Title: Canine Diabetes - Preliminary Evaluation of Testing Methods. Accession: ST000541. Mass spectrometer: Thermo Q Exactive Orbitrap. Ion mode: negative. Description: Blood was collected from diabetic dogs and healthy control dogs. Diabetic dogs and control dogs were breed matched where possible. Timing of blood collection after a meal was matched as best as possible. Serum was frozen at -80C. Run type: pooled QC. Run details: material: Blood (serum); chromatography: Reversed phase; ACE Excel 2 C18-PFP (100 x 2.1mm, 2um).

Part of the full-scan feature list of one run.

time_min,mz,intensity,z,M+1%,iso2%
17.04,205.0518,7.1e4,-,-,-
17.04,209.0702,6.6e4,-,-,-
17.04,190.0159,6.5e4,-,-,-
17.04,210.0422,6.3e4,-,-,-
17.04,180.0565,6.3e4,-,-,-
17.04,76.0061,6.1e4,-,-,-
17.04,218.0471,5.8e4,-,-,-
17.04,235.0739,5.8e4,-,-,-
17.04,171.0195,5.6e4,-,-,-
17.04,233.0579,5.6e4,-,-,-
17.04,178.0409,5.6e4,-,-,-
17.04,204.0314,5.4e4,-,-,-
17.04,199.0628,5.2e4,-,-,-
17.04,207.0672,4.8e4,-,-,-
17.04,209.0469,4.8e4,-,-,-
17.04,211.0624,4.4e4,-,-,-
17.04,196.0267,4.3e4,-,-,-
17.04,194.0597,4.3e4,-,-,-
17.04,190.9285,4.2e4,-,-,-
17.04,201.0419,4.1e4,-,-,-
17.04,185.0832,4.0e4,-,-,-
17.04,178.0160,3.9e4,-,-,-
17.04,224.0579,3.7e4,-,-,-
17.05,137.0355,1.8e5,-,-,-
17.05,195.0555,1.2e5,-,-,-
17.05,181.0401,1.0e5,-,-,-
17.05,182.0599,9.1e4,-,-,-
17.05,94.0294,9.0e4,-,-,-
17.05,149.0356,8.6e4,-,-,-
17.05,148.9447,6.0e4,-,-,-
17.05,176.0464,5.0e4,-,-,-
17.05,147.0558,4.2e4,-,-,-
17.05,125.0356,2.4e5,-,-,-
17.05,203.0575,3.8e4,-,-,-
17.05,193.0395,1.1e5,-,-,-
17.07,89.9983,2.3e5,-,-,-
17.07,126.0225,2.3e5,-,-,-
17.07,104.0014,2.2e5,-,-,-
17.07,112.0068,2.1e5,-,-,-
17.07,141.0331,2.1e5,-,-,-
17.07,128.0380,2.0e5,-,-,-
17.07,147.0200,1.9e5,-,-,-
17.07,139.0302,1.7e5,-,-,-
17.07,180.0444,1.4e5,-,-,-
17.07,141.0456,1.3e5,-,-,-
17.07,131.0490,9.4e4,-,-,-
17.07,137.0145,9.3e4,-,-,-
17.07,155.0126,7.7e4,-,-,-
17.07,122.0122,7.3e4,-,-,-
17.07,112.0192,5.5e4,-,-,-
17.07,109.0168,5.3e4,-,-,-
17.07,124.9444,5.2e4,-,-,-
17.07,133.0601,4.9e4,-,-,-
17.07,203.0363,4.9e4,-,-,-
17.07,100.0062,4.1e4,-,-,-
17.07,232.0628,4.1e4,-,-,-
17.07,157.0649,4.0e4,-,-,-
17.07,165.0330,3.8e4,-,-,-
17.07,153.0458,3.8e4,-,-,-
17.08,112.0152,8.3e4,-,-,-
17.08,83.0008,8.0e4,-,-,-
17.09,87.0195,1.2e5,-,-,-
17.12,94.0043,1.1e5,-,-,-
17.12,74.0030,4.7e4,-,-,-
17.12,88.0188,4.4e4,-,-,-
17.14,79.0296,2.2e5,-,-,-
17.17,82.9714,1.4e5,-,-,-
17.17,115.0513,5.4e4,-,-,-
17.19,83.9960,9.0e4,-,-,-
17.27,83.9960,1.2e5,1,1,-
17.34,83.9960,8.1e4,1,2,-
17.41,92.0250,4.6e4,-,-,-
17.48,104.0127,3.9e4,-,-,-
